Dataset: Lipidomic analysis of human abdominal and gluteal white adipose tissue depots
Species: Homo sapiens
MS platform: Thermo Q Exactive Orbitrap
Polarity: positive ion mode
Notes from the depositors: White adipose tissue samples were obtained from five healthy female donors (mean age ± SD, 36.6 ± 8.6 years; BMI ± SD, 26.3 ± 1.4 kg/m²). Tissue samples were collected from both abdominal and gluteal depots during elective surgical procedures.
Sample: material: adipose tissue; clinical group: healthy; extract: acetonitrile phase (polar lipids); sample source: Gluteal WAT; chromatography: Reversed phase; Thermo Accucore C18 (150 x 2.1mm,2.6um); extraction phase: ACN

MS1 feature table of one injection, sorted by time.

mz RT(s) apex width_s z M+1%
766.5404 498 1.3e5 11 - -
445.3359 498 1.1e5 16 - -
490.3940 498 1.1e5 11 - -
520.4369 498 5.7e4 19 - -
784.5138 501 3.5e5 11 1 57
852.5572 501 1.9e5 13 1 49
879.5788 501 1.6e5 13 - -
371.1018 501 1.4e5 27 - -
601.5234 501 1.3e5 97 - -
654.2477 501 9.3e4 13 - -
861.5464 501 8.0e4 16 - -
546.4891 504 2.2e5 45 - -
765.5138 504 1.7e5 13 - -
497.3614 504 1.1e5 37 - -
836.5434 504 6.2e4 29 - -
638.5725 504 6.2e4 43 - -
337.2354 504 5.9e4 56 - -
263.1644 504 5.9e4 21 - -
825.7740 504 5.4e4 37 - -
726.5054 506 2.3e5 16 1 42
362.2905 506 8.4e4 248 - -
776.5787 506 7.8e4 21 - -
269.1753 506 6.6e4 160 - -
483.3795 506 5.4e4 32 - -
576.4666 509 4.4e5 19 1 33
802.5369 509 2.8e5 19 - -
569.3645 509 2.7e5 16 1 33
742.5390 509 1.9e5 24 1 44
475.3802 509 9.9e4 54 - -
257.1372 509 7.0e4 155 - -
279.1806 509 6.5e4 202 - -
494.3540 509 5.9e4 30 - -
579.4276 509 5.3e4 64 - -
782.4966 512 3.5e5 13 1 50
791.5296 512 2.3e5 13 - -
821.5115 512 7.7e4 13 - -
281.2116 512 6.0e4 109 - -
849.7752 512 5.7e4 109 - -
647.3840 512 4.8e4 29 - -
978.8343 514 4.6e5 11 1 62
569.3857 514 4.5e5 16 1 33
971.7322 514 3.7e5 11 - -
564.4300 514 2.8e5 16 1 34
585.3595 514 1.1e5 11 - -
592.4617 514 1.1e5 11 - -
547.4924 514 8.2e4 45 - -
376.2700 514 5.8e4 13 - -
497.4247 514 5.1e4 19 - -
860.5962 514 5.1e4 24 - -
856.5861 517 1.3e5 27 1 53
322.1863 517 8.4e4 210 - -
287.2418 517 6.0e4 99 - -
820.5092 520 9.1e4 19 - -
823.7594 520 8.2e4 213 - -
461.8297 520 6.5e4 32 - -
301.2934 520 5.6e4 16 - -
828.5524 522 3.9e5 22 1 52
427.2655 522 7.9e4 32 - -
874.5563 522 7.9e4 13 - -
421.3361 522 7.1e4 51 - -
372.0666 522 6.9e4 205 - -
681.9977 522 6.7e4 59 - -
409.2721 522 6.2e4 35 - -
475.3103 522 6.0e4 14 - -
395.2890 522 5.9e4 27 - -
494.5668 525 3.4e5 16 1 35
792.5783 525 3.1e5 11 - -
339.2896 525 2.6e5 24 - -
846.5238 525 1.6e5 16 - -
775.5493 525 1.4e5 11 - -
830.4935 525 1.1e5 35 - -
293.1739 525 5.8e4 21 - -
890.5762 528 3.6e5 11 - -
810.5288 528 3.5e5 13 1 56
738.5082 528 2.3e5 11 - -
808.5148 528 1.9e5 32 1 58
727.5775 528 1.5e5 21 - -
535.4000 528 8.3e4 27 - -
530.4418 528 7.7e4 51 - -
481.2846 528 6.0e4 19 - -
698.5005 530 1.2e5 11 - -
644.4939 530 6.0e4 35 - -
742.5636 533 3.6e5 11 - -
446.3488 533 7.6e4 192 - -
490.8704 533 6.1e4 40 - -
335.1259 536 4.1e5 240 - -
481.4738 536 1.4e5 24 - -
511.3772 536 7.0e4 13 - -
408.2860 536 6.6e4 30 - -
562.8181 536 5.5e4 43 - -
383.3310 536 4.6e4 19 - -
802.5367 538 5.4e5 13 1 52
261.1118 538 7.5e4 229 - -
417.3466 538 6.9e4 107 - -
294.2409 538 5.7e4 24 - -
557.4127 538 5.3e4 19 - -
498.9024 541 3.2e5 253 - -
714.5076 541 2.1e5 13 - -
872.5398 541 7.8e4 19 - -
308.2800 541 7.1e4 64 - -
